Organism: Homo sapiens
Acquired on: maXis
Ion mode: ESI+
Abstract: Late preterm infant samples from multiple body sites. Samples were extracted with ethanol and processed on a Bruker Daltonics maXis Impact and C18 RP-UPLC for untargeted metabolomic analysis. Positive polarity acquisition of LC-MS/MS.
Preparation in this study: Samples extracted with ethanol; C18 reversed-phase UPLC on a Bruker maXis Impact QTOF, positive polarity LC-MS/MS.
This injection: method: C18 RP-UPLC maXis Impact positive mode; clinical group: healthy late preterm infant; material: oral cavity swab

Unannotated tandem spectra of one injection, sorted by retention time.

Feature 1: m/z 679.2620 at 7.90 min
productMz: [337.1108,338.1126,365.1425,366.1458,367.1495,677.4910]
y: [472,97,999,205,41,793]

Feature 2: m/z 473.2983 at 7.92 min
productMz: [425.3427,453.3428,471.3730,473.2984]
y: [5,8,204,999]

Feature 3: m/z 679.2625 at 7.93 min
productMz: [112.0295,223.0528,231.1475,240.1526,283.0310,313.2784,331.2204,337.1105,338.1138,349.2784,350.1690,350.2644,350.7662,351.2678,352.2652,353.2724,354.2763,359.2705,365.1421,366.1461,387.2490,405.2561,515.4035,677.4921]
y: [20,24,136,35,23,43,29,463,112,30,28,976,375,84,21,999,69,33,919,203,55,23,24,868]

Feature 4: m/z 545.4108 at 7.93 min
productMz: [117.0962,233.0782,255.1578,275.1667,331.2108,337.1085,389.2577,505.3544,528.4802,543.3527,543.3964,545.4106]
y: [10,15,13,10,10,45,15,12,11,10,32,999]

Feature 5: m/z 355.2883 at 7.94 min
productMz: [81.0720,123.1189,162.9909,164.9863,215.0261,327.1642,329.1866,331.2193,347.1936,353.2717,355.2870]
y: [53,52,64,171,55,52,73,62,122,234,999]

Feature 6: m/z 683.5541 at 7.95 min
productMz: [231.1477,350.2643,350.7670,351.2673,353.2723,354.2755,355.2765,366.1456,387.2479,681.4651]
y: [62,345,142,49,999,197,27,22,23,49]

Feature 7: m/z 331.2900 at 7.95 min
productMz: [67.0566,69.0725,71.0881,81.0726,85.1021,95.0871,96.0883,97.1024,105.0346,109.1030,110.1052,149.0627,150.0659,221.2262,239.2434,313.2770]
y: [47,46,43,58,79,219,43,56,279,114,39,999,133,41,80,99]

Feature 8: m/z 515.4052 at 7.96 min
productMz: [85.1014,95.0877,105.0352,112.0289,121.0365,131.0035,149.0136,167.0245,223.0517,231.1481,240.1511,283.0295,313.2106,313.2763,331.2200,332.2238,335.2148,349.2400,350.2643,350.7659,351.2671,352.2665,359.2614,387.2486,388.2563,405.2584,513.3669,515.3992]
y: [54,60,69,248,109,112,138,75,365,546,132,81,276,75,509,89,44,47,999,473,118,54,49,336,69,170,60,949]

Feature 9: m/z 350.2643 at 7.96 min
productMz: [85.1026,95.0867,98.9778,105.0354,112.0311,112.9942,121.0357,131.0043,149.0157,167.0262,223.0530,231.1470,239.2414,295.2003,313.2108,313.2804,331.2207,332.2238,333.2102,335.2137]
y: [48,35,39,58,159,52,76,329,441,197,275,108,36,126,405,46,999,103,36,52]

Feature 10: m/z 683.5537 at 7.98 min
productMz: [231.1466,313.2804,337.1092,338.1158,350.2641,350.7661,351.2697,353.2721,354.2763,355.2797,365.1428,366.1451,387.2474,681.4665]
y: [72,22,22,21,380,161,41,999,207,22,43,57,21,77]

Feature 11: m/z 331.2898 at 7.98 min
productMz: [71.0878,81.0729,83.0875,85.1030,95.0870,105.0347,109.1044,123.1196,149.0620,150.0667,239.2421,257.2513,313.2820,314.0937]
y: [43,55,46,125,210,264,129,51,999,114,56,57,130,49]

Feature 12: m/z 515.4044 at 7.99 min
productMz: [105.0333,112.0311,121.0347,123.1207,131.0047,149.0152,167.0268,212.1390,223.0535,231.1480,240.1513,283.0307,295.2008,313.2102,313.2797,331.2204,332.2241,333.2212,349.2291,350.2640,350.7683,351.2684,387.2499,388.2515,405.2589,406.2656,513.3685,515.3975]
y: [75,192,49,46,111,126,107,60,344,743,88,131,50,209,129,500,45,41,65,919,404,144,323,41,189,42,125,999]

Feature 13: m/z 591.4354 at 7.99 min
productMz: [411.3693,412.3734,413.3752,429.3803,589.4374]
y: [999,307,45,35,271]

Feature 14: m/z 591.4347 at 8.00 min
productMz: [411.3692,412.3731,413.3748,429.3796,589.4374,591.4391]
y: [999,304,50,29,256,25]

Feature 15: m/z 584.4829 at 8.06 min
productMz: [71.0885,85.1017,89.0614,97.1048,99.1205,103.0766,117.0932,133.0880,134.0900,155.1817,177.1152,197.2299,221.1427,239.1496,283.1820,285.2831,289.2570,317.1790,327.2102,329.3109,337.1042,371.2336,558.0250,567.4581,568.4541,581.3796,582.3736,584.4794]
y: [65,82,708,70,114,65,98,999,59,68,596,149,146,67,102,159,64,75,68,61,102,214,110,250,137,63,63,104]

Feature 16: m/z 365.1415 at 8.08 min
productMz: [105.0347,243.1015,319.2016,337.2121,338.2137,365.1419]
y: [31,78,50,246,54,999]

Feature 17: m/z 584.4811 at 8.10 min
productMz: [85.1027,89.0619,127.1525,133.0884,141.1681,155.1840,177.1164,197.2354,285.2838,315.1566,321.2390,371.2387,523.4149,558.0189,567.4523,581.2985,581.4064,582.4112]
y: [198,419,125,999,90,100,424,85,119,95,91,184,92,107,128,156,179,89]

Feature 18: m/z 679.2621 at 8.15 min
productMz: [337.1104,338.1134,365.1415,366.1458,677.4888]
y: [419,103,999,244,54]

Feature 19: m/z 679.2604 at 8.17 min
productMz: [337.1100,338.1136,365.1414,366.1455,367.1489,677.4832]
y: [438,85,999,216,28,36]

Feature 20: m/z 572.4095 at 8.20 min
productMz: [133.0901,157.1055,175.1362,261.1135,337.1093,338.1103,389.2587,447.2978,545.3923,563.3904,569.4036,570.3635,570.4171,572.4174]
y: [234,170,367,533,999,256,232,307,181,243,842,201,449,212]

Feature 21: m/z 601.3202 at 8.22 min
productMz: [177.0315,179.0709,180.0742,197.0806,213.0317,215.0492,241.0290,259.0395,260.0423,315.1018,316.1045,369.1136,427.1947,443.1856,445.2032,471.1826,472.1857,489.1913,499.2485,500.2549,501.2662,502.2714,527.2466,528.2518,545.2579,546.2605,599.4225,601.3209]
y: [21,136,14,14,14,14,13,164,18,366,55,14,17,38,23,96,13,21,104,23,44,14,184,54,148,54,17,999]

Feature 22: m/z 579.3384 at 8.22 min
productMz: [152.9955,162.9824,180.9922,181.9953,199.0025,216.9923,219.0082,235.0037,236.0063,237.0563,244.9872,245.9888,262.9996,264.0023,275.0715,281.0081,291.0671,293.1215,319.0639,320.0682,337.0745,347.1287,375.1241,393.1367,449.2003,576.4255,577.4216]
y: [62,48,480,27,84,86,80,346,25,66,139,20,999,99,24,33,53,30,157,25,30,23,28,53,68,63,26]

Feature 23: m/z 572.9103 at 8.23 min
productMz: [115.0741,177.1187,261.1140,337.1101,338.1124,365.1432,366.1502,389.2560,447.3020,569.3203,569.4096,570.4186,571.3696,571.4078]
y: [234,144,507,999,129,261,154,141,182,137,281,278,191,254]

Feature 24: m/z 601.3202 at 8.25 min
productMz: [159.0221,177.0325,179.0707,180.0737,197.0810,215.0488,241.0279,259.0384,260.0393,315.1021,316.1059,371.1311,397.1104,427.1895,443.1880,445.2056,471.1834,472.1843,489.1983,499.2506,500.2517,501.2661,527.2458,528.2488,529.2548,545.2571,546.2574,601.3203]
y: [10,21,102,14,12,12,16,139,13,333,38,11,15,14,35,13,85,21,9,92,23,36,148,38,9,156,46,999]

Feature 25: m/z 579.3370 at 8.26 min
productMz: [152.9974,162.9809,180.9927,191.0132,199.0033,216.9907,219.0087,235.0038,236.0070,237.0564,244.9878,262.9992,264.0033,275.0731,281.0083,291.0693,293.1210,319.0630,320.0686,337.0738,375.1253,393.1369,449.1987,576.4273]
y: [62,65,451,24,79,76,102,336,21,76,214,999,92,29,39,33,30,135,22,26,42,45,69,25]

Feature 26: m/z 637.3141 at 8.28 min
productMz: [147.1204,239.0500,295.1116,325.2051,337.0282,337.1074,338.0309,393.0920,394.0970,469.1248,525.1891,526.1918,581.2520,582.2547,583.2585,637.3143]
y: [41,38,28,69,253,58,30,346,49,40,283,88,999,320,47,385]

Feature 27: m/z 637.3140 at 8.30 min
productMz: [147.1198,239.0506,295.1148,325.2031,337.0294,337.1090,338.0334,393.0917,394.0960,469.1257,525.1886,526.1912,527.1897,581.2511,582.2544,583.2615,637.3140]
y: [80,39,24,74,298,49,38,382,60,69,324,95,28,999,322,55,386]

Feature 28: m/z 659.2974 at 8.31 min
productMz: [135.1172,337.1114,657.4610,659.2974]
y: [37,37,187,999]

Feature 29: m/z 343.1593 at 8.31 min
productMz: [105.0350,106.0404,107.0386,149.0623,163.0775,164.0837]
y: [982,60,32,31,999,104]

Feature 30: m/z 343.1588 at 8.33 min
productMz: [105.0354,106.0367,149.0601,163.0776,164.0816]
y: [921,41,61,999,141]

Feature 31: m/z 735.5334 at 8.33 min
productMz: [133.0887,184.0767,337.1117,365.1422,421.2397,556.4625,733.4591,733.5018,735.5336]
y: [24,48,53,33,25,16,19,25,999]

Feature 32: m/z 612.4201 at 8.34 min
productMz: [133.0901,179.0685,283.2716,317.1781,337.1082,609.3492,609.4221,609.4742,609.9031,610.3490,612.4232]
y: [29,21,20,36,20,60,40,26,25,42,999]

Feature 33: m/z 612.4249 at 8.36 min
productMz: [89.0627,117.0947,283.2686,317.1819,337.1069,389.2567,609.3442,609.4271,610.3646,610.4138,612.4228]
y: [16,24,29,17,28,18,55,44,31,27,999]

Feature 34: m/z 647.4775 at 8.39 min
productMz: [337.1096,338.1133,647.4783]
y: [999,103,390]

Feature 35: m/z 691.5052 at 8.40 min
productMz: [261.1133,337.1151,338.1066,689.4720,691.5076]
y: [38,85,29,58,999]

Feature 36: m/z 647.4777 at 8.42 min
productMz: [337.1095,338.1140,647.4796]
y: [999,102,245]

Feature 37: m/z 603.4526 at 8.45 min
productMz: [117.0910,175.1372,261.1153,315.0999,331.2169,365.1405,366.1457,447.2982,499.2647,505.3441,563.3858,601.3171,601.4028,603.4527]
y: [23,26,22,31,42,79,19,27,19,38,22,70,38,999]

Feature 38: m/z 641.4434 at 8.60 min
productMz: [117.0942,157.1045,175.1358,313.2038,325.2032,326.2062,331.2102,337.1089,389.2547,390.2624,447.3004,448.3091,505.3332,563.3869,639.3989,639.4556,641.4434]
y: [24,13,14,17,101,30,18,89,15,13,25,12,12,16,22,14,999]

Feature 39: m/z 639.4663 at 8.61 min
productMz: [117.0930,157.1268,175.1374,186.1260,325.2031,326.2058,337.1089,338.1115,389.2560,447.2937,563.3867,621.4230,637.4192]
y: [223,171,285,128,999,280,991,182,266,177,182,190,175]

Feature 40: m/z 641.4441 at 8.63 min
productMz: [117.0926,149.0611,175.1360,283.2672,305.1624,325.2020,337.1104,338.1127,389.2570,447.2936,505.3455,563.3745,621.4256,638.9363,639.3808,641.4435]
y: [24,15,18,13,17,99,90,30,26,23,15,17,19,15,19,999]

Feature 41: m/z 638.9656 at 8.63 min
productMz: [117.0911,157.1066,186.1277,233.1784,313.2039,325.2038,337.1105,338.1093,389.2506,505.3415,563.3777,621.4296,637.4384]
y: [293,250,250,302,235,986,999,237,395,365,293,216,326]

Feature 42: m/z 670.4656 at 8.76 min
productMz: [117.0907,157.1028,325.2019,337.1074,365.1385,667.5120,667.9565,668.5115,670.4655]
y: [57,27,42,74,57,25,33,22,999]

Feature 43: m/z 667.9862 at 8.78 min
productMz: [117.0926,175.1356,186.1258,233.1816,273.1739,283.2667,325.2037,337.1080,365.1435,366.1450,389.2609,447.3025,505.3403,621.4230,665.4760]
y: [802,646,522,880,348,367,655,798,999,509,596,683,422,582,403]

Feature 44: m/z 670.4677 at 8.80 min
productMz: [117.0911,157.1066,175.1342,215.1504,233.1818,313.2002,325.2006,337.0981,365.1445,366.1453,447.2982,505.3414,563.3813,667.4312,667.5116,668.3975,668.5067,670.4648]
y: [19,19,16,14,16,12,18,10,27,10,16,22,11,16,21,10,12,999]

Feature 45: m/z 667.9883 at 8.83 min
productMz: [117.0929,157.1052,175.1333,311.2956,313.2029,325.2001,331.2148,337.1116,365.1407,366.1409,371.2473,389.2624,447.2990,505.3407,563.3867,621.4244,664.4755,665.4540]
y: [999,478,320,199,323,258,237,596,573,225,263,338,447,542,571,405,323,439]

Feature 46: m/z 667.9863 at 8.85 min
productMz: [89.0621,117.0920,157.1241,175.1340,233.1785,283.2627,313.2050,325.2022,331.2171,337.1084,365.1417,389.2592,447.2990,505.3431,563.3785,621.4221,664.4824,665.4942]
y: [333,968,399,491,999,399,539,464,350,964,614,460,999,798,710,521,802,364]

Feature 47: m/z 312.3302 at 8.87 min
productMz: [88.0762,105.0343,149.0615,150.0635,312.3305]
y: [185,400,936,48,999]

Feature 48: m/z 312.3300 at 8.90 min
productMz: [88.0765,105.0347,106.0377,135.0842,149.0618,150.0657,242.2847,310.3136,312.3306]
y: [118,453,38,50,999,36,31,41,906]

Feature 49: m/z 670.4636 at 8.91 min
productMz: [115.0749,157.1262,325.2054,329.1945,337.1091,338.1210,365.1418,505.3407,667.4232,667.5136,668.4754,670.4614]
y: [52,33,45,31,60,42,91,41,50,36,33,999]

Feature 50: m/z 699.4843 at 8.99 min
productMz: [115.0769,117.0929,133.0910,157.1058,175.1363,184.0744,186.1247,233.1771,311.2970,331.2124,332.2151,337.1096,338.1150,339.2931,389.2605,390.2611,447.2957,505.3402,563.3825,621.4170,679.4681,680.4650,696.4727,697.4730,699.4852]
y: [9,23,8,17,25,11,12,11,9,15,12,22,9,16,23,10,28,30,13,17,13,8,8,14,999]

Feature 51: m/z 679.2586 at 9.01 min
productMz: [108.0877,117.0918,175.1349,337.1084,338.1123,365.1397,366.1432,367.1461]
y: [30,25,22,533,95,999,226,28]
